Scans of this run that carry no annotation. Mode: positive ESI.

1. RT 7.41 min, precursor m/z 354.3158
354.317 (100.00) 331.300 (84.03) 332.307 (29.49) 313.293 (24.27) 333.308 (8.58) 349.317 (8.51) 129.076 (8.02) 139.150 (6.84) 211.248 (5.58) 261.226 (5.44)

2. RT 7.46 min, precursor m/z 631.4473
631.440 (100.00) 353.215 (6.94) 375.204 (6.67) 177.109 (6.52) 629.430 (6.38) 183.171 (6.03) 628.410 (5.75) 253.159 (5.26) 245.127 (4.91) 427.350 (4.84)

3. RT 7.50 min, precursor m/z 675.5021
675.501 (100.00) 311.297 (3.76) 213.164 (2.06) 125.095 (1.98) 639.451 (1.98) 245.840 (1.91) 427.364 (1.83) 298.205 (1.73) 95.094 (1.70) 227.189 (1.70)

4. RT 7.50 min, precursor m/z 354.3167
354.316 (100.00) 331.303 (65.82) 332.309 (24.56) 313.293 (21.83) 117.075 (20.07) 102.048 (18.30) 261.227 (13.16) 217.195 (12.36) 97.048 (10.27) 148.090 (10.11)

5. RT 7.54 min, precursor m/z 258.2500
258.248 (100.00) 103.077 (53.54) 201.186 (32.58) 146.120 (27.33) 215.186 (25.84) 173.150 (24.72) 97.105 (23.97) 176.068 (22.47) 132.105 (20.22) 139.104 (19.10)

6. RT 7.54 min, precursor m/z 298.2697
257.248 (100.00) 239.235 (39.94) 258.255 (16.24) 275.259 (13.90) 95.083 (7.45) 96.090 (7.34) 97.099 (7.12) 269.325 (6.67) 151.148 (6.56) 241.241 (6.23)

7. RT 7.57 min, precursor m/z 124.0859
124.087 (100.00) 107.059 (5.26)

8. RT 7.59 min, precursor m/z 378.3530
361.333 (100.00) 151.099 (18.98) 153.097 (16.31) 97.064 (15.50) 283.220 (15.25) 362.334 (14.71) 219.053 (14.17) 262.087 (10.96) 267.273 (10.96) 182.090 (10.69)

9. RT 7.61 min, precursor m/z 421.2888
421.292 (100.00) 405.355 (59.72) 406.359 (20.34) 133.088 (13.56) 135.116 (13.56) 97.067 (12.99) 83.085 (12.05) 402.341 (10.17) 379.114 (9.98) 419.370 (9.98)

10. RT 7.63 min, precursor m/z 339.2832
339.286 (100.00) 221.118 (12.11) 279.262 (7.70) 240.242 (2.83) 169.121 (2.52)

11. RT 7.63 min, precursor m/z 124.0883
124.086 (100.00) 115.964 (4.09)

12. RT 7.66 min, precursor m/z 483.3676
481.342 (100.00) 189.111 (55.26) 287.145 (45.28) 125.093 (36.84) 171.108 (36.84) 154.058 (35.79) 223.094 (34.74) 227.125 (33.70) 207.108 (31.05) 327.218 (31.05)

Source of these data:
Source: Homo sapiens
Acquired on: maXis
Preparation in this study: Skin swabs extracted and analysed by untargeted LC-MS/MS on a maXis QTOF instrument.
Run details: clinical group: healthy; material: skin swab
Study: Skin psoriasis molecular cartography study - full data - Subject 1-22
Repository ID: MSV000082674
